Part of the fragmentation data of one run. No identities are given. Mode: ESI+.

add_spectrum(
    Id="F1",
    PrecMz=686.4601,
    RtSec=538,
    mass_to_charge=np.array([107.9695,125.1041,133.1010,157.1257,173.1453,206.1396,215.1643,223.1371,233.1739,243.1741,269.2416,322.7195,343.1506,359.2509,359.8618,365.1313,375.1810,407.8247,416.2724,456.0187,683.5624,684.5816,684.8259]),
    intensity=np.array([0.44,0.37,0.37,0.52,0.37,1.00,0.48,0.42,0.38,0.50,0.42,0.40,0.44,0.58,0.48,0.35,0.38,0.37,0.46,0.42,0.27,0.33,0.46])
)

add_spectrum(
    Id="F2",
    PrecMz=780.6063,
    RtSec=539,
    mass_to_charge=np.array([115.1112,116.0854,117.0881,123.9481,157.1190,173.1515,189.1586,231.1899,243.1741,255.2329,271.0685,299.8261,364.9150,365.1357,366.1361,436.3427,461.8246,486.3469,502.6864,503.3777,506.5053,563.3594,574.8622,611.9213,682.4811,719.4606,735.4689,772.0687,772.5544,777.2388,777.5276,778.2618,778.6053,778.6628,778.9633]),
    intensity=np.array([0.26,0.19,0.33,0.19,0.23,0.40,0.24,0.19,0.23,0.18,0.19,0.18,0.18,1.00,0.37,0.18,0.20,0.20,0.23,0.20,0.21,0.19,0.19,0.19,0.19,0.21,0.20,0.19,0.20,0.19,0.19,0.23,0.38,0.36,0.21])
)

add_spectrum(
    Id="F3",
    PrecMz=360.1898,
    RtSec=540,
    mass_to_charge=np.array([105.0338,106.0357,107.9698,163.0751,164.0788,165.0799,169.1214,253.2482]),
    intensity=np.array([0.20,0.03,0.02,1.00,0.11,0.02,0.01,0.01])
)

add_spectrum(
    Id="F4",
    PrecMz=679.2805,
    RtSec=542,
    mass_to_charge=np.array([129.9586,161.1320,217.0867,226.9461,227.1948,231.1955,291.2009,315.8552,316.0107,325.1207,325.7592,327.0777,328.0810,328.1429,337.1024,338.1059,338.1777,339.1101,340.1441,360.2465,365.0120,365.1355,365.2070,366.1383,367.1444,383.1389,422.8580,439.2006,440.2077,495.2655,558.9175,607.3922,608.3943,663.4532,664.4564,665.4603]),
    intensity=np.array([0.01,0.01,0.02,0.01,0.02,0.01,0.01,0.02,0.01,0.02,0.02,0.03,0.01,0.01,0.74,0.08,0.01,0.03,0.01,0.01,0.02,1.00,0.01,0.35,0.05,0.03,0.01,0.05,0.03,0.02,0.01,0.02,0.02,0.10,0.04,0.02])
)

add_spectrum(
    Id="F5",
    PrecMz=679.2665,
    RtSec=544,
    mass_to_charge=np.array([194.1074,244.1392,252.0501,260.9249,276.8077,285.9464,303.0086,307.1335,328.0762,328.1067,329.0871,334.8874,337.1049,338.1068,338.6872,339.1141,362.8891,365.1351,366.1388,366.2187,367.1392,368.1542,383.1414,384.1419,407.8766,422.3346,435.1925,439.2059,440.2010,549.4665,607.3885,608.3966,663.4529,664.4423,666.4698,676.6234]),
    intensity=np.array([0.02,0.02,0.02,0.02,0.01,0.02,0.01,0.02,0.01,0.02,0.01,0.02,0.49,0.09,0.02,0.04,0.02,1.00,0.21,0.01,0.08,0.01,0.06,0.01,0.02,0.02,0.02,0.06,0.02,0.01,0.04,0.02,0.02,0.02,0.02,0.02])
)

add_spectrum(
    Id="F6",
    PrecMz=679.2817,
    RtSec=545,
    mass_to_charge=np.array([186.1161,207.1342,215.9603,225.0450,225.9437,261.1113,306.3511,307.0984,327.0866,327.2106,328.0788,335.8769,337.1035,337.1869,338.1044,339.1126,345.9778,353.2760,364.3604,364.4326,365.0060,365.0554,365.1349,365.2073,366.1385,367.1425,368.1426,383.1501,429.2606,439.1967,495.2621,663.4481,663.4732,664.4562,665.4157,677.4680]),
    intensity=np.array([0.02,0.02,0.01,0.02,0.01,0.03,0.01,0.02,0.02,0.01,0.02,0.01,0.62,0.01,0.12,0.03,0.02,0.02,0.02,0.01,0.02,0.02,1.00,0.01,0.27,0.08,0.01,0.01,0.01,0.03,0.02,0.03,0.02,0.06,0.02,0.02])
)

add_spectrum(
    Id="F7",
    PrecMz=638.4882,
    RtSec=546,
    mass_to_charge=np.array([115.1122,118.0950,173.1530,232.1972,233.1717,243.2175,298.7316,299.2385,301.2082,325.1953,357.7900,429.2861,591.7609,623.6835,626.9713,627.4740,627.9753,628.4764,629.4575,630.4534,634.8084,635.4890,635.9867,636.4931,636.9882]),
    intensity=np.array([0.08,0.05,0.20,0.05,0.07,0.05,0.05,0.05,0.05,0.05,0.05,0.06,0.05,0.05,0.24,0.18,0.13,0.08,0.14,0.08,0.05,0.58,1.00,0.59,0.14])
)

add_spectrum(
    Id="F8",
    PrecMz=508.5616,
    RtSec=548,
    mass_to_charge=np.array([102.0921,150.0644,199.0392,256.2614,288.8930,309.2807,337.1051,367.1367,406.8136,426.7517,440.2308,465.3807,491.4842,505.3338]),
    intensity=np.array([0.37,0.42,0.35,1.00,0.37,0.35,0.49,0.33,0.33,0.33,0.35,0.30,0.35,0.33])
)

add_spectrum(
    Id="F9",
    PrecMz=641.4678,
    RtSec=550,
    mass_to_charge=np.array([115.1111,118.0929,214.1586,231.1969,272.1959,272.6962,325.1962,327.7686,337.1065,359.7449,365.1389,380.6894,571.6203,577.9462,602.4310,621.1043,621.4088,631.0098,631.0897,631.9442,635.5783,636.0947,637.9650,638.4677,638.5398,638.9682,639.4713]),
    intensity=np.array([0.25,0.08,0.09,0.08,0.08,0.09,0.14,0.08,0.12,0.08,0.30,0.10,0.08,0.08,0.10,0.09,0.11,0.08,0.12,0.08,0.08,0.08,0.89,1.00,0.11,0.45,0.31])
)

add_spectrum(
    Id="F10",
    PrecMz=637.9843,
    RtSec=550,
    mass_to_charge=np.array([115.1100,117.0899,173.1533,174.8027,175.1356,231.1974,233.1760,241.2029,243.1786,269.7180,298.7389,299.2581,325.1993,327.7539,337.0992,365.1430,515.9235,618.6682,626.9719,627.4811,628.9816,629.4510,629.9571,630.4523,634.9761,635.4869,635.9874]),
    intensity=np.array([0.12,0.09,0.13,0.05,0.07,0.07,0.04,0.05,0.08,0.08,0.07,0.04,0.06,0.05,0.10,0.04,0.05,0.04,0.21,0.08,0.04,0.13,0.06,0.07,0.06,1.00,0.81])
)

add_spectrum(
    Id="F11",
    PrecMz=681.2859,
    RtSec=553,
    mass_to_charge=np.array([117.0858,221.0922,243.0985,250.1502,327.2573,337.1035,338.1075,339.1068,340.1220,345.9036,365.0118,365.1360,366.1382,367.1402,368.1476,427.2729,496.2667,548.3718,551.3283,607.3868,663.4457,678.5795,678.5981]),
    intensity=np.array([0.01,0.01,0.03,0.01,0.01,0.57,0.14,0.02,0.01,0.01,0.01,1.00,0.25,0.07,0.01,0.01,0.02,0.01,0.02,0.02,0.04,0.01,0.01])
)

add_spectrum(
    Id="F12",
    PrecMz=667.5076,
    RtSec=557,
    mass_to_charge=np.array([115.1123,116.1145,117.0896,118.0993,173.1569,183.1362,185.1419,205.1160,231.1948,233.1788,241.2061,255.1757,269.7187,270.2311,272.1926,312.2281,347.2978,366.1314,385.7924,415.3318,417.3157,447.9952,482.2006,514.3398,528.2816,604.0620,655.9891,656.4854,657.0151,660.8334,663.9192,664.1683,664.5091,665.0113,665.5057,665.9589]),
    intensity=np.array([0.09,0.09,0.11,0.11,0.24,0.09,0.12,0.09,0.09,0.19,0.09,0.11,0.10,0.11,0.21,0.11,0.09,0.09,0.09,0.09,0.09,0.09,0.09,0.11,0.09,0.10,0.10,0.18,0.09,0.09,0.09,0.23,1.00,0.77,0.54,0.09])
)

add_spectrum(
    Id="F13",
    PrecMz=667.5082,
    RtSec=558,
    mass_to_charge=np.array([115.1114,117.0916,157.1240,173.1526,174.1557,185.1355,191.1409,215.1663,232.1844,233.1770,269.7215,291.2159,299.2428,325.1926,351.1230,353.0679,365.1392,369.2563,402.4538,405.3109,430.2790,445.3016,588.3513,597.4437,655.9968,656.5028,656.9990,657.4810,658.4659,664.5070,665.0101,665.5112]),
    intensity=np.array([0.05,0.07,0.06,0.15,0.05,0.04,0.04,0.05,0.04,0.05,0.08,0.05,0.04,0.06,0.07,0.09,0.05,0.04,0.05,0.04,0.05,0.05,0.04,0.04,0.12,0.09,0.11,0.07,0.07,0.91,1.00,0.56])
)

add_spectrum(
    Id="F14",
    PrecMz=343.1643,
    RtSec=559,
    mass_to_charge=np.array([104.9985,105.0333,106.0393,107.9673,112.0886,133.0047,141.1129,163.0757,164.0765,165.0821,175.9615,193.1310,211.1689,212.9786,217.0430,223.1283,261.1082,291.1957,297.1810,310.2161,341.2625]),
    intensity=np.array([0.02,0.15,0.03,0.03,0.02,0.02,0.02,1.00,0.13,0.05,0.02,0.02,0.02,0.02,0.02,0.02,0.03,0.02,0.02,0.03,0.02])
)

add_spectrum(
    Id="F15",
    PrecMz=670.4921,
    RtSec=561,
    mass_to_charge=np.array([115.0723,115.1137,203.0652,214.1584,231.1982,243.1769,265.2599,272.1960,331.2409,365.1354,366.1471,434.6831,506.3221,515.8609,601.8164,621.4040,636.6116,658.4799,659.4792,666.9869,667.4904,667.9888,668.4827,668.9775]),
    intensity=np.array([0.05,0.09,0.06,0.06,0.07,0.06,0.06,0.05,0.05,0.05,0.06,0.06,0.05,0.09,0.06,0.06,0.06,0.09,0.11,1.00,0.79,0.49,0.18,0.09])
)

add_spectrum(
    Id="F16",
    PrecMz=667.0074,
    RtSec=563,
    mass_to_charge=np.array([115.1120,117.0906,173.1551,174.1607,214.1532,231.1918,233.1717,301.2177,326.2044,361.9279,365.1328,366.1307,369.2597,389.2586,539.9211,651.4311,655.9957,656.4956,657.0080,659.0322,663.4747,663.5577,664.5073,665.0095,665.2415,665.3867]),
    intensity=np.array([0.14,0.05,0.07,0.04,0.10,0.04,0.10,0.05,0.03,0.04,0.05,0.05,0.07,0.04,0.04,0.03,0.05,0.09,0.05,0.03,0.05,0.04,1.00,0.80,0.04,0.03])
)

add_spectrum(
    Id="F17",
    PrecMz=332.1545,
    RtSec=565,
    mass_to_charge=np.array([105.0336,106.0387,149.0593,150.0625,151.0989,177.1663,295.1751,312.3209,315.1188]),
    intensity=np.array([0.47,0.15,1.00,0.18,0.05,0.05,0.05,0.05,0.03])
)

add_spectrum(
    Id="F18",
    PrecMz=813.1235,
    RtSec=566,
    mass_to_charge=np.array([115.1121,173.1533,203.0056,233.1830,281.0486,283.2650,330.2390,337.0984,337.2679,354.2560,360.1862,365.1381,397.2650,413.9348,421.3262,445.3099,487.3138,498.8686,501.5903,503.3642,504.6722,603.4072,710.4222,773.0862,793.7390,801.5983,802.1360,802.5753,808.6860,809.6119,809.7509,810.1187,810.6203,811.1073]),
    intensity=np.array([0.24,0.49,0.14,0.11,0.13,0.27,0.13,0.17,0.13,0.12,0.11,0.16,0.13,0.14,0.12,0.11,0.11,0.12,0.13,0.13,0.19,0.12,0.11,0.12,0.12,0.19,0.13,0.14,0.11,0.42,0.11,1.00,0.66,0.19])
)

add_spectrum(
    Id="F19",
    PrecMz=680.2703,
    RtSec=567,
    mass_to_charge=np.array([109.1067,175.1316,184.8921,185.1599,255.2265,261.0997,272.9608,295.6916,298.7391,299.0038,307.2603,309.9254,327.0777,337.1039,337.1984,338.1107,339.1226,340.1076,361.1907,365.1360,366.1383,367.1426,368.1393,371.8300,383.1395,427.3103,439.1997,440.2066,503.3152,628.4250,651.4718,663.4473,664.4526,677.5865]),
    intensity=np.array([0.02,0.02,0.01,0.01,0.02,0.01,0.02,0.02,0.01,0.01,0.02,0.02,0.02,0.61,0.01,0.11,0.03,0.02,0.01,1.00,0.19,0.06,0.02,0.01,0.01,0.02,0.02,0.01,0.01,0.01,0.02,0.02,0.02,0.01])
)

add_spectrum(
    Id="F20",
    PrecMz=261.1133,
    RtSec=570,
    mass_to_charge=np.array([107.9674,113.0569,259.0930,259.2257]),
    intensity=np.array([1.00,0.59,0.37,0.59])
)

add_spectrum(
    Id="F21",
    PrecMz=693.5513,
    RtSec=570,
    mass_to_charge=np.array([101.1011,115.1137,117.0877,173.1565,204.0669,231.1958,233.1745,241.2003,255.2375,298.7498,337.1051,349.2110,353.0782,365.1324,379.9338,439.3188,610.9732,672.7720,673.4788,685.0138,685.5167,686.0239,687.4872,691.5062,691.6161]),
    intensity=np.array([0.36,0.35,0.88,0.63,0.32,0.52,0.33,0.39,0.63,0.40,0.55,0.69,0.41,0.49,0.37,0.33,0.35,0.32,0.33,1.00,0.59,0.44,0.61,0.44,0.36])
)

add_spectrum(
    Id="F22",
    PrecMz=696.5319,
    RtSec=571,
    mass_to_charge=np.array([115.1071,117.0897,125.0954,157.1143,269.7284,291.2028,298.7464,337.1037,381.1104,465.3444,473.1275,601.4303,685.0193,685.5193,686.0255,687.4884,687.9925,688.5107,693.5355,693.6804,693.8795,694.0308,694.5294]),
    intensity=np.array([0.11,0.08,0.06,0.07,0.07,0.09,0.06,0.10,0.08,0.07,0.06,0.06,0.15,0.18,0.06,0.11,0.09,0.07,1.00,0.06,0.06,0.54,0.24])
)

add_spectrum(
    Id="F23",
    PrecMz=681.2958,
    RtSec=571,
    mass_to_charge=np.array([117.0926,153.1690,175.0319,175.1318,213.0166,216.9231,217.1604,231.1898,233.1733,233.2502,241.2003,251.1235,284.2583,298.7395,327.0782,337.1055,338.1068,339.1080,340.1174,362.9014,365.0663,365.1359,366.1397,367.1396,368.1385,383.1380,407.7571,465.9323,495.2697,551.3992,654.4859,656.5222,663.4220,665.4704,679.4208,679.4727]),
    intensity=np.array([0.02,0.02,0.02,0.02,0.02,0.02,0.02,0.02,0.03,0.02,0.02,0.02,0.02,0.02,0.02,0.48,0.10,0.03,0.02,0.02,0.02,1.00,0.24,0.05,0.04,0.02,0.02,0.02,0.02,0.02,0.02,0.02,0.02,0.02,0.02,0.02])
)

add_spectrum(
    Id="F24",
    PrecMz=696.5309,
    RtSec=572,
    mass_to_charge=np.array([115.1144,117.0934,137.0970,173.1523,231.1978,233.1783,269.7134,272.1954,281.2457,337.1020,381.1106,388.2887,578.1620,685.0128,685.5195,686.0237,687.4839,687.9872,688.0333,688.5090,693.5293,694.0300,694.5297]),
    intensity=np.array([0.10,0.07,0.04,0.17,0.08,0.06,0.04,0.05,0.05,0.04,0.06,0.04,0.03,0.09,0.14,0.05,0.04,0.05,0.05,0.05,0.95,1.00,0.61])
)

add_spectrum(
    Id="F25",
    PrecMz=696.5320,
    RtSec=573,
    mass_to_charge=np.array([115.1120,117.0916,159.1388,172.1136,173.1547,175.1304,231.1926,233.1704,241.2009,269.7167,272.7083,291.2277,301.2100,352.9067,354.0806,365.1293,369.2661,381.1096,427.2930,685.0181,685.5154,686.0217,686.5294,693.4318,693.5289,693.8784,694.0334,694.3637,694.5334,695.0297]),
    intensity=np.array([0.06,0.09,0.04,0.03,0.12,0.04,0.03,0.03,0.04,0.04,0.03,0.04,0.03,0.04,0.03,0.04,0.04,0.07,0.03,0.09,0.11,0.04,0.03,0.04,1.00,0.03,1.00,0.04,0.47,0.26])
)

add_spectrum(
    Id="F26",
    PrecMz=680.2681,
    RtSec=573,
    mass_to_charge=np.array([115.1138,117.0906,175.1334,185.1331,227.1982,256.1649,265.2018,266.2487,268.1631,272.1930,290.7313,327.0746,337.1049,337.4161,338.1046,339.1123,342.7461,345.9192,365.0802,365.1356,366.1407,367.1428,368.1436,383.1414,392.9614,417.3081,467.4055,487.3076,500.8209,529.8602,663.4538,664.4619,678.5244]),
    intensity=np.array([0.01,0.01,0.01,0.02,0.02,0.02,0.02,0.02,0.01,0.02,0.02,0.02,0.44,0.01,0.13,0.02,0.01,0.01,0.01,1.00,0.19,0.06,0.01,0.01,0.02,0.01,0.01,0.01,0.01,0.01,0.01,0.02,0.01])
)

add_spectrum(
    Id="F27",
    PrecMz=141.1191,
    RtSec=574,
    mass_to_charge=np.array([98.0716,112.0861,113.0896,115.9622]),
    intensity=np.array([0.15,1.00,0.38,0.11])
)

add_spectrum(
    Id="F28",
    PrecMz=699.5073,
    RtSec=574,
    mass_to_charge=np.array([89.0572,115.1123,163.0804,173.1528,231.1932,297.2532,299.0569,309.2775,330.2431,330.7383,337.0987,337.1333,343.1658,421.2982,429.2818,521.6127,618.4780,687.4895,687.9999,695.8819,696.0044,696.5072,696.6508,697.0109,697.5121,698.0029]),
    intensity=np.array([0.04,0.09,0.04,0.08,0.06,0.04,0.04,0.05,0.04,0.04,0.05,0.04,0.04,0.04,0.06,0.04,0.04,0.09,0.04,0.04,0.49,1.00,0.04,0.33,0.23,0.06])
)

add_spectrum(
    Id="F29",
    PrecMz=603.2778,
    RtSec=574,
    mass_to_charge=np.array([117.0947,129.9837,173.1497,174.1543,182.1475,208.9098,221.0867,233.0710,243.0969,243.9564,261.1089,287.2733,309.2736,337.1187,365.1383,366.1400,367.1389,415.1540,544.3758,594.9149,600.0815,601.4125]),
    intensity=np.array([0.08,0.07,0.06,0.07,0.08,0.08,0.11,0.07,0.08,0.07,0.45,0.08,0.07,0.09,1.00,0.49,0.08,0.07,0.07,0.10,0.07,0.07])
)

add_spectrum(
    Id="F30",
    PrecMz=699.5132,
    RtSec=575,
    mass_to_charge=np.array([141.1117,163.0748,173.1486,185.1361,243.1755,298.7393,330.2395,337.1077,343.1519,359.2173,383.2816,429.3004,445.3270,603.4370,687.0132,687.5371,687.9987,695.5175,696.0099,696.1938,696.5054,697.0103,697.4562,697.5112,698.0130]),
    intensity=np.array([0.06,0.09,0.14,0.07,0.06,0.06,0.06,0.06,0.06,0.07,0.05,0.05,0.05,0.07,0.05,0.06,0.06,0.07,0.69,0.05,1.00,0.81,0.09,0.17,0.07])
)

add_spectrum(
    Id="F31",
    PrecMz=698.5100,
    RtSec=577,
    mass_to_charge=np.array([117.0946,161.1347,163.0786,173.1537,174.1554,184.8841,185.1410,231.1930,243.1712,255.2362,260.9445,405.3231,411.3662,618.4611,679.4645,686.5236,687.4954,688.0314,694.0254,694.5357,695.0389,695.3251,695.5394,696.0074,696.4073,696.5070,696.6470]),
    intensity=np.array([0.12,0.09,0.07,0.13,0.12,0.07,0.07,0.13,0.08,0.08,0.07,0.07,0.07,0.07,0.07,0.08,0.07,0.08,0.07,0.13,0.11,0.09,0.14,1.00,0.07,0.92,0.07])
)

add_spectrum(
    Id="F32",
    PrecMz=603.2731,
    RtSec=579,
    mass_to_charge=np.array([173.1507,175.1367,176.1383,219.1190,233.9095,257.9372,261.1120,261.1534,262.0667,262.1111,263.1139,263.1365,270.2248,328.2621,338.1123,353.0784,365.1358,366.1418,367.1323,406.3086,418.9139,433.9787,443.8555,447.2762,465.3870,487.3275,569.5782,580.9189,601.2119,601.4711]),
    intensity=np.array([0.07,0.10,0.08,0.08,0.08,0.08,0.13,0.11,0.08,0.07,0.08,0.07,0.08,0.10,0.09,0.09,1.00,0.20,0.06,0.07,0.09,0.10,0.09,0.08,0.08,0.08,0.07,0.07,0.09,0.07])
)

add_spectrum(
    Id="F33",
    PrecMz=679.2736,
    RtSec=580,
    mass_to_charge=np.array([186.9907,219.9349,233.1709,283.2656,284.2578,336.1880,337.0420,337.1044,338.1059,339.1099,365.1354,366.1393,367.1383,676.7377,676.9930]),
    intensity=np.array([0.01,0.01,0.01,0.02,0.01,0.01,0.01,0.49,0.15,0.01,1.00,0.26,0.03,0.01,0.01])
)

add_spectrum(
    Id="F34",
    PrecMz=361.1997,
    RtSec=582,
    mass_to_charge=np.array([105.0338,106.0374,107.0368,107.9615,132.0867,138.9798,141.0998,150.0570,162.9469,163.0753,164.0764,164.1369,165.0787,221.1130,226.9488,243.1028,296.2355]),
    intensity=np.array([0.38,0.03,0.01,0.01,0.02,0.01,0.02,0.01,0.01,1.00,0.12,0.02,0.01,0.02,0.02,0.01,0.01])
)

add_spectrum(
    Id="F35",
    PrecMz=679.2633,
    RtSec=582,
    mass_to_charge=np.array([95.0873,105.0331,243.1015,269.2350,269.7166,290.7241,293.8242,321.2709,327.0811,335.1824,336.9832,337.1037,338.1067,339.1104,340.1020,353.0743,364.7706,365.1345,366.1378,367.1440,383.1513,445.8261,449.2165,460.8849,552.7250,611.4785,613.4813,632.9641,663.4468,676.2101,676.4583,676.9186]),
    intensity=np.array([0.02,0.01,0.01,0.01,0.02,0.01,0.01,0.01,0.01,0.01,0.02,0.42,0.09,0.01,0.02,0.01,0.02,1.00,0.24,0.04,0.02,0.02,0.02,0.02,0.01,0.01,0.02,0.01,0.01,0.02,0.01,0.01])
)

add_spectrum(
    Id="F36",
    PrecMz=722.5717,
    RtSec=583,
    mass_to_charge=np.array([115.1124,117.0908,173.1561,226.9462,233.1800,247.1905,256.1646,269.2547,283.2611,301.7193,302.2376,307.2463,334.1531,347.2810,367.1431,381.1112,382.1225,383.1077,384.9221,437.9432,476.3935,487.2174,503.8507,504.3775,714.0307,714.5656,719.4940,719.6149,719.6308,719.8927]),
    intensity=np.array([0.56,0.80,0.70,0.30,0.52,0.33,0.30,0.32,0.68,0.36,0.39,0.32,0.30,0.30,0.36,1.00,0.35,0.45,0.30,0.35,0.30,0.30,0.38,0.35,0.32,0.32,0.47,0.36,0.33,0.41])
)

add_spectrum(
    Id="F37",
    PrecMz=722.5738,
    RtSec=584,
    mass_to_charge=np.array([115.1095,173.1533,175.1303,299.2242,308.2720,313.1968,379.1522,379.2285,379.9133,380.1584,381.1086,387.2706,399.2574,414.8258,427.3519,675.1462,677.1523,685.4304,714.0366,714.5399,715.0435,717.7770,718.4938,720.5284,720.6304,721.0285]),
    intensity=np.array([0.90,0.53,0.56,0.30,0.32,0.32,0.32,0.29,0.55,0.29,1.00,0.29,0.36,0.31,0.29,0.30,0.31,0.30,0.70,0.34,0.40,0.38,0.30,0.30,0.53,0.36])
)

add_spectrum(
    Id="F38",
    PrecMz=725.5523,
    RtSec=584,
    mass_to_charge=np.array([107.9675,115.1096,117.0908,173.1518,203.1645,231.2008,269.7217,297.2772,338.1051,365.1291,381.1080,381.2215,414.8218,501.8938,561.0969,591.3846,632.9399,714.0385,714.5421,715.0412,716.5132,717.0367,721.2834,722.0718,722.2214,722.5497,723.0513,723.3048,723.3442,723.4675,723.5549]),
    intensity=np.array([0.08,0.10,0.12,0.10,0.07,0.08,0.08,0.06,0.06,0.10,0.16,0.06,0.08,0.07,0.06,0.06,0.08,0.18,0.06,0.06,0.08,0.10,0.07,0.06,0.09,1.00,0.54,0.06,0.06,0.06,0.49])
)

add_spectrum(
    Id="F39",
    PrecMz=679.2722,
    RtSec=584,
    mass_to_charge=np.array([116.0813,141.1142,239.0434,268.1501,301.9338,334.2443,337.1036,338.1081,339.1079,340.1117,359.9527,365.1355,366.1397,367.1420,368.1372,482.9480,608.4025,634.6418,663.4595,675.8956,676.0197,677.5272,677.5648]),
    intensity=np.array([0.01,0.01,0.01,0.01,0.01,0.01,0.51,0.12,0.02,0.02,0.01,1.00,0.21,0.05,0.01,0.01,0.01,0.01,0.01,0.01,0.01,0.01,0.01])
)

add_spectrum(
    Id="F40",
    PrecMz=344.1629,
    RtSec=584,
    mass_to_charge=np.array([105.0339,129.9905,135.0027,163.0763,164.0766,261.1102,262.1119,293.2183]),
    intensity=np.array([0.34,0.05,0.05,1.00,0.15,0.04,0.05,0.05])
)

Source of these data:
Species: Homo sapiens
MS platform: maXis
Preparation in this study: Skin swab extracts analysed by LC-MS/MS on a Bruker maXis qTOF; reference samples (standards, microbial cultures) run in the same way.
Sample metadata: material: skin swab
Study: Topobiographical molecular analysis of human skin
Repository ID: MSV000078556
